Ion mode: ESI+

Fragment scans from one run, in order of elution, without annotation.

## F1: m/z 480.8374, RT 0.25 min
80.9480 | 22
82.9450 | 12
90.9766 | 10
96.9219 | 15
98.9189 | 13
112.8958 | 36
120.0033 | 6
132.9871 | 11
134.0190 | 12
135.0028 | 41
169.9859 | 21
180.8947 | 7
185.9598 | 8
191.0403 | 100
191.0766 | 45
216.9230 | 6
218.9198 | 6
280.0917 | 6

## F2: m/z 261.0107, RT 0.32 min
62.9822 | 1
76.0758 | 2
80.9480 | 100
82.9450 | 5
87.9770 | 3
104.1070 | 4
105.0035 | 2
135.0028 | 21
140.0319 | 1
142.9827 | 1
143.0315 | 2
154.9694 | 2
155.9725 | 1
198.9747 | 1
203.0151 | 12
203.0522 | 3

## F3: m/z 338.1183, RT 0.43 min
62.9821 | 8
80.9479 | 1
104.1069 | 1
116.9923 | 1
143.0315 | 2
162.0549 | 8
164.9205 | 2
174.0864 | 10
176.0658 | 14
218.0764 | 100
219.0799 | 5
221.0187 | 2
280.0914 | 2
338.1191 | 5

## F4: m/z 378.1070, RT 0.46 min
60.9424 | 4
98.9763 | 4
120.0808 | 33
135.0030 | 18
136.0481 | 100
142.9376 | 5
166.0863 | 20
186.0800 | 42
204.0907 | 62
210.0502 | 22
222.0445 | 5
228.0899 | 36
230.0706 | 21
246.1020 | 10
248.0809 | 16
272.0805 | 51
290.0895 | 8
345.9271 | 4

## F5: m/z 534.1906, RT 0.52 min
56.9655 | 3
88.8623 | 2
178.0541 | 14
196.0650 | 3
210.0520 | 3
222.0441 | 65
240.0545 | 32
369.1125 | 100
369.1558 | 5
370.1163 | 11
387.1221 | 4
449.4612 | 3

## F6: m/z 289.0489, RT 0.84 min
56.9652 | 4
84.9597 | 5
174.0227 | 5
192.0333 | 12
206.0492 | 3
215.0494 | 7
217.0650 | 20
222.0441 | 2
233.0603 | 4
235.0750 | 10
237.9092 | 3
243.0430 | 5
244.0279 | 2
261.0544 | 100
262.0588 | 6
279.0647 | 38
280.0688 | 2
289.0488 | 2

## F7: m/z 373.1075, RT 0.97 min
101.1104 | 3
129.0137 | 3
138.8382 | 3
175.0332 | 5
192.0317 | 4
215.0489 | 4
217.0653 | 21
220.9063 | 4
233.9602 | 5
235.0753 | 6
236.9184 | 4
261.0544 | 100
279.0646 | 38
363.0172 | 5

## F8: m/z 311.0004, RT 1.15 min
62.8857 | 4
178.0174 | 28
180.0345 | 12
196.0284 | 13
198.0429 | 14
206.0123 | 21
208.0291 | 6
224.0234 | 72
242.0329 | 13
287.9848 | 100
288.9277 | 23
304.2261 | 6
305.9953 | 28

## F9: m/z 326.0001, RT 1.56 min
53.0736 | 4
57.9770 | 4
91.0303 | 4
134.0477 | 6
193.1693 | 5
193.8255 | 5
205.0172 | 21
221.8906 | 4
223.0278 | 100
241.0381 | 53
247.1191 | 56
274.9059 | 25
298.9366 | 6
302.9848 | 52
320.9946 | 24

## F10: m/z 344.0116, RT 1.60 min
50.0350 | 5
73.8761 | 6
105.0338 | 9
106.9251 | 6
223.0275 | 100
233.1489 | 7
241.0383 | 47
250.9384 | 7
277.0043 | 7
302.9835 | 94
320.9952 | 51

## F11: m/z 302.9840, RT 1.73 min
205.0175 | 20
208.8840 | 6
223.0278 | 100
241.0387 | 39
274.9037 | 8
277.9413 | 5
302.9844 | 40

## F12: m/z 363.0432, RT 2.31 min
84.9599 | 9
180.0441 | 6
186.0525 | 3
198.0547 | 4
208.0396 | 27
226.0503 | 15
231.9957 | 2
232.9276 | 3
269.0930 | 2
271.0872 | 2
278.0125 | 2
289.0960 | 2
295.0698 | 2
317.0379 | 5
335.0485 | 30
353.0594 | 100
354.0631 | 6
363.0438 | 55

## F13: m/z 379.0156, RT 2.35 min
140.0168 | 19
156.0110 | 7
194.0035 | 6
196.0170 | 100
206.9282 | 5
224.0125 | 24
228.0071 | 7
241.0140 | 6
287.0585 | 36
288.0630 | 6
301.0393 | 5
302.1873 | 5
303.0529 | 9
335.0235 | 35
344.0501 | 6
351.0216 | 73
369.0326 | 8
379.0174 | 26

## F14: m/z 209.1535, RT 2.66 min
84.9597 | 11
99.0440 | 1
102.9702 | 4
120.0808 | 100
120.9806 | 1
121.0841 | 33
125.9864 | 1
143.9971 | 6
145.0003 | 1
149.0595 | 6
162.0915 | 10
163.0950 | 5
166.0862 | 21
167.0900 | 10
186.9652 | 4

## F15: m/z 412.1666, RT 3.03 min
134.9985 | 1
191.0487 | 18
192.0566 | 41
240.1356 | 5
309.1029 | 9
325.0978 | 100
326.1010 | 8
338.1293 | 17
339.1319 | 1
352.1464 | 3
353.1522 | 4
368.1769 | 2
412.1658 | 11

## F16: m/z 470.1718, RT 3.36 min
58.0375 | 1
92.1117 | 1
133.9915 | 2
134.9985 | 6
191.0485 | 38
192.0564 | 23
247.0501 | 2
298.1413 | 9
299.1410 | 1
331.0337 | 1
367.1094 | 11
383.1037 | 100
384.1079 | 11
396.1351 | 15
410.1490 | 2
411.1035 | 1
411.1585 | 2
470.1705 | 9

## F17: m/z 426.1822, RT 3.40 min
61.8979 | 2
72.0815 | 1
191.0488 | 10
192.0566 | 39
216.1201 | 2
232.9303 | 2
254.1511 | 7
271.1986 | 2
323.1184 | 4
339.1141 | 100
340.1180 | 10
352.1466 | 21
366.1631 | 3
367.1700 | 4
378.3758 | 2
382.1443 | 2
382.1919 | 2
426.1827 | 12

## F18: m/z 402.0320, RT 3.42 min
213.0075 | 4
232.9279 | 1
299.0587 | 16
315.0513 | 1
317.0693 | 11
333.0639 | 3
361.0054 | 16
379.0161 | 100
380.0201 | 8
397.0273 | 8
398.0320 | 1
402.0333 | 2

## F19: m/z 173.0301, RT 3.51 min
56.9653 | 1
79.0180 | 3
88.0233 | 3
89.9400 | 2
90.9033 | 2
97.0076 | 2
99.0033 | 10
104.0087 | 1
107.9506 | 3
109.1015 | 1
122.0192 | 60
125.9608 | 4
130.0394 | 5
130.9665 | 5
132.0036 | 18
148.9771 | 18
149.9406 | 4
150.0143 | 100

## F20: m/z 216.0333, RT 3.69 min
56.9652 | 17
67.8847 | 2
82.9449 | 2
84.9599 | 3
110.0137 | 2
110.1036 | 2
123.0802 | 4
127.8654 | 2
130.0391 | 2
157.0262 | 63
181.1205 | 3
193.0172 | 4
198.1117 | 2
211.0279 | 100
212.0315 | 4

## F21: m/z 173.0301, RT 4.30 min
72.0810 | 3
86.0965 | 3
97.0075 | 2
99.0033 | 8
107.9504 | 2
122.0192 | 59
125.9609 | 4
130.0395 | 7
130.9666 | 4
132.0035 | 17
148.9770 | 11
149.9404 | 2
150.0142 | 100
173.0299 | 3

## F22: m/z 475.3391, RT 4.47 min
82.9240 | 3
111.9333 | 3
123.0412 | 3
180.8969 | 3
197.0792 | 4
209.1174 | 13
241.9940 | 4
251.1280 | 4
252.1306 | 3
360.1844 | 4
475.3397 | 100

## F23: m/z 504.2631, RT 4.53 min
122.1435 | 1
160.0840 | 1
334.1883 | 1
486.2523 | 11
504.2635 | 100

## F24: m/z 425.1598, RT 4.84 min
90.8963 | 2
90.9764 | 17
124.0870 | 16
132.9333 | 2
196.1119 | 4
204.0432 | 22
220.9351 | 10
224.1066 | 10
238.1220 | 10
240.1383 | 5
270.1125 | 4
288.9235 | 4
345.8635 | 3
371.2571 | 4
425.1598 | 100

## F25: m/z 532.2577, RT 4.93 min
101.9023 | 2
260.2875 | 2
326.1251 | 2
416.1033 | 3
445.2267 | 26
463.2368 | 100
464.2419 | 12

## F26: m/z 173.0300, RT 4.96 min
72.0810 | 2
86.0965 | 4
89.9399 | 1
97.0074 | 1
99.0033 | 11
107.9503 | 2
122.0192 | 57
125.9610 | 3
130.0396 | 4
130.9662 | 4
132.0036 | 20
148.9769 | 11
149.9402 | 2
150.0142 | 100
151.0176 | 1
173.0302 | 2

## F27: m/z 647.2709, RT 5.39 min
115.0391 | 10
148.0766 | 3
162.0916 | 3
190.0860 | 7
205.0973 | 3
255.1119 | 13
271.1436 | 3
285.1207 | 3
286.1290 | 3
299.1059 | 4
299.1384 | 100
300.1422 | 10
301.1169 | 2
327.1344 | 4
329.1492 | 4
331.1288 | 3
441.1653 | 9
647.2699 | 8

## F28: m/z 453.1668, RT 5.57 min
73.9930 | 1
86.0963 | 1
104.1069 | 13
140.0683 | 7
453.1672 | 100

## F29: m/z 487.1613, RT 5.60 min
60.0559 | 4
70.0655 | 4
90.9767 | 4
119.0492 | 21
175.1186 | 4
176.9238 | 14
194.9344 | 26
402.4411 | 3
440.1859 | 5
487.1611 | 100

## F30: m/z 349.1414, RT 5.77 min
81.0701 | 3
82.9449 | 4
90.9771 | 4
95.0857 | 3
109.0649 | 3
120.9671 | 3
139.0536 | 3
145.8575 | 3
167.1424 | 3
193.1233 | 4
269.9315 | 3
349.1410 | 100

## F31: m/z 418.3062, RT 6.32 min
90.0549 | 24
114.0662 | 3
132.0767 | 100
133.0807 | 2
418.3063 | 21

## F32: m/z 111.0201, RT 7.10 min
56.9653 | 8
60.0448 | 3
72.9373 | 4
77.0130 | 3
77.9989 | 4
78.9991 | 1
79.0180 | 6
86.0181 | 2
87.0041 | 100
88.0043 | 75
89.0019 | 12
90.9476 | 3
96.0093 | 12
97.0095 | 56
98.0071 | 9
99.0130 | 1
106.0148 | 4
108.9582 | 2

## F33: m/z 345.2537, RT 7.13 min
57.0704 | 5
67.0545 | 3
69.0700 | 2
71.0858 | 1
81.0701 | 2
83.0855 | 4
86.0965 | 5
95.0855 | 4
106.0862 | 2
121.1015 | 2
133.1012 | 2
184.0734 | 23
250.2527 | 13
283.2628 | 2
284.2661 | 27
285.2689 | 100
286.2718 | 14
328.2278 | 5

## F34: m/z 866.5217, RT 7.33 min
57.0702 | 2
60.0812 | 2
71.0732 | 3
81.0703 | 2
86.0965 | 39
95.0856 | 3
104.1066 | 2
113.8770 | 2
124.9998 | 7
146.9818 | 10
184.0733 | 100
185.0768 | 3
343.1923 | 5
367.1951 | 3
463.2184 | 29
464.2226 | 10
478.3280 | 3
526.3292 | 2

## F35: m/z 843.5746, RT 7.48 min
57.0703 | 3
60.0812 | 2
71.0732 | 3
71.0858 | 2
81.0701 | 3
86.0965 | 55
91.0544 | 3
93.0698 | 3
95.0856 | 2
104.1067 | 2
124.9997 | 6
146.9818 | 52
184.0734 | 100
185.0768 | 3
297.2778 | 16
356.3518 | 12
659.5049 | 3
660.5001 | 3

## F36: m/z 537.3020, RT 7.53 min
62.9821 | 2
86.0965 | 5
90.9768 | 14
104.1070 | 6
104.9923 | 100
116.9922 | 11
135.0026 | 9
165.0136 | 2
184.0735 | 7
207.0246 | 1
329.2419 | 24
337.2055 | 2
343.2597 | 14
371.2535 | 27
372.2543 | 2
469.3152 | 16
470.3151 | 2
478.3293 | 2

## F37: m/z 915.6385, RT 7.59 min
86.0965 | 22
94.9828 | 2
146.9821 | 35
184.0735 | 18
294.3116 | 3
317.0182 | 2
388.2099 | 3
393.3813 | 3
469.3137 | 100
470.3178 | 12
668.5905 | 3
764.9519 | 2

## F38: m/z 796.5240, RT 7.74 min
60.0812 | 2
71.0732 | 1
86.0965 | 20
87.0998 | 2
104.1070 | 1
124.9998 | 6
146.9818 | 5
162.9557 | 9
184.0734 | 100
185.0769 | 11
186.0782 | 2
737.4510 | 1

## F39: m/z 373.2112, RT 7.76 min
57.0703 | 3
58.0736 | 1
60.0810 | 1
69.0699 | 1
71.0858 | 2
81.0700 | 2
83.0856 | 2
85.1011 | 1
95.0855 | 2
96.0886 | 1
122.0545 | 3
123.1167 | 2
311.2927 | 1
312.2972 | 27
313.3002 | 100
314.3029 | 17
340.3216 | 1
373.2116 | 39

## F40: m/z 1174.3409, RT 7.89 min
56.0500 | 1
57.0703 | 2
67.0547 | 1
71.0730 | 1
81.0699 | 2
86.0965 | 35
87.1002 | 1
95.0855 | 5
104.1068 | 2
124.9999 | 6
146.9817 | 48
184.0734 | 100
185.0762 | 6
198.0893 | 1
323.1907 | 1
542.3334 | 2
597.4869 | 4
1065.3439 | 1

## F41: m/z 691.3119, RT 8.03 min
60.0811 | 1
86.0965 | 10
124.9998 | 3
181.0255 | 3
184.0733 | 100
185.0768 | 18
318.0565 | 1
568.1119 | 1
691.3140 | 48

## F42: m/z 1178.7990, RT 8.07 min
60.0811 | 2
67.0545 | 1
81.0702 | 1
86.0965 | 18
95.0859 | 1
124.9998 | 3
146.9817 | 22
184.0733 | 100
185.0761 | 2
597.4860 | 2
780.5472 | 2

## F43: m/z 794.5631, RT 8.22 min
57.0703 | 2
60.0812 | 2
67.0546 | 2
71.0732 | 1
71.0858 | 1
81.0700 | 2
86.0965 | 20
95.0854 | 2
104.1069 | 1
109.1013 | 1
124.9998 | 5
146.9817 | 21
184.0733 | 100
185.0769 | 5
611.5012 | 3
735.4923 | 1

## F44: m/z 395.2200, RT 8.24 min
116.9719 | 35
116.9845 | 22
131.0004 | 20
145.0157 | 21
158.9951 | 31
173.0107 | 62
174.9898 | 70
177.0059 | 39
185.0106 | 19
187.0262 | 25
189.0055 | 81
191.0217 | 18
203.0211 | 27
209.0829 | 18
313.1664 | 43
331.1780 | 100
349.1882 | 62
367.1984 | 20

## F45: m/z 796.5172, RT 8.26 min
57.0704 | 2
60.0812 | 3
67.0545 | 2
71.0732 | 2
71.0859 | 2
81.0701 | 3
86.0965 | 27
87.0997 | 3
95.0856 | 2
109.1011 | 1
124.9998 | 5
146.9818 | 21
162.9558 | 10
184.0734 | 100
185.0769 | 11
186.0782 | 2
612.5049 | 3
737.4488 | 2

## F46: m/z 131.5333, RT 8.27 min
78.9989 | 3
86.0965 | 11
87.0041 | 11
88.0043 | 100
89.0019 | 17
96.0094 | 1
97.0095 | 73
98.0072 | 12
100.0143 | 3
106.0148 | 4
111.0202 | 4
113.9637 | 4
115.9641 | 26
116.9721 | 6
117.9595 | 4

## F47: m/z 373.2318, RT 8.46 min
86.0962 | 1
116.9924 | 5
140.0801 | 1
184.0736 | 14
264.2684 | 7
301.2108 | 53
302.2151 | 5
312.2966 | 1
313.3007 | 5
373.2327 | 100

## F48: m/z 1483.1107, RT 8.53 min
71.0734 | 5
81.0701 | 3
86.0965 | 89
91.9302 | 3
104.1069 | 3
146.9818 | 100
184.0733 | 92
186.0754 | 3
198.0884 | 5
204.0864 | 6
374.0645 | 3
542.4894 | 52
575.5067 | 4
597.4859 | 9
666.4828 | 18
725.5518 | 15
780.5499 | 4
781.9440 | 3

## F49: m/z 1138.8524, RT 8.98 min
54.0214 | 3
71.0856 | 4
86.0963 | 35
95.0851 | 4
109.1008 | 4
146.9818 | 100
184.0733 | 41
599.5009 | 7
659.2649 | 4
723.4921 | 5
901.4939 | 4
939.0487 | 4
1109.9032 | 4

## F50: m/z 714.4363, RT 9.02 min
105.0699 | 100
119.0492 | 45
184.0737 | 60
263.9739 | 6
411.4135 | 9
416.3778 | 7

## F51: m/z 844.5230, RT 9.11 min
61.9849 | 5
62.9462 | 5
86.0964 | 73
146.9817 | 27
162.9559 | 29
184.0732 | 100
240.1461 | 6
337.2211 | 6
409.7242 | 8
488.1661 | 7

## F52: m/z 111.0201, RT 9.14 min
57.9353 | 1
77.9990 | 1
87.0042 | 21
88.0043 | 100
89.0020 | 13
96.0094 | 5
97.0095 | 85
98.0072 | 14
106.0148 | 6

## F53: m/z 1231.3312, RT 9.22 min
67.0547 | 4
71.0733 | 5
81.0699 | 4
86.0965 | 61
87.0999 | 5
91.0544 | 3
105.0702 | 3
124.9998 | 3
146.9818 | 74
184.0733 | 100
185.0767 | 3
198.0892 | 5
401.8425 | 3
645.4824 | 7
646.4900 | 8
647.4827 | 4
769.4631 | 3
922.2451 | 3

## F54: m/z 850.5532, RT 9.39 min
57.0700 | 2
60.0814 | 3
69.9126 | 3
81.0701 | 3
82.9643 | 3
86.0964 | 52
127.8611 | 3
146.9818 | 100
184.0734 | 84
308.7775 | 3
343.0434 | 4
516.8582 | 4
599.5004 | 6
723.4835 | 5
782.5646 | 6

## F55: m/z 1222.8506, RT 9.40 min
67.0547 | 3
71.0734 | 2
71.0859 | 3
79.0546 | 2
81.0697 | 2
86.0965 | 47
87.1000 | 2
91.0544 | 2
95.0854 | 2
124.9997 | 6
146.9818 | 51
184.0734 | 100
185.0770 | 6
198.0895 | 3
268.2112 | 2
645.4888 | 2
671.5062 | 2
939.3699 | 2

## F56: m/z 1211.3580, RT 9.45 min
51.9578 | 1
57.0704 | 2
60.0813 | 1
67.0548 | 2
71.0733 | 3
71.0859 | 2
81.0701 | 4
86.0965 | 40
87.1000 | 2
93.0700 | 2
95.0856 | 3
125.0002 | 3
146.9818 | 43
184.0733 | 100
185.0770 | 7
756.2230 | 2
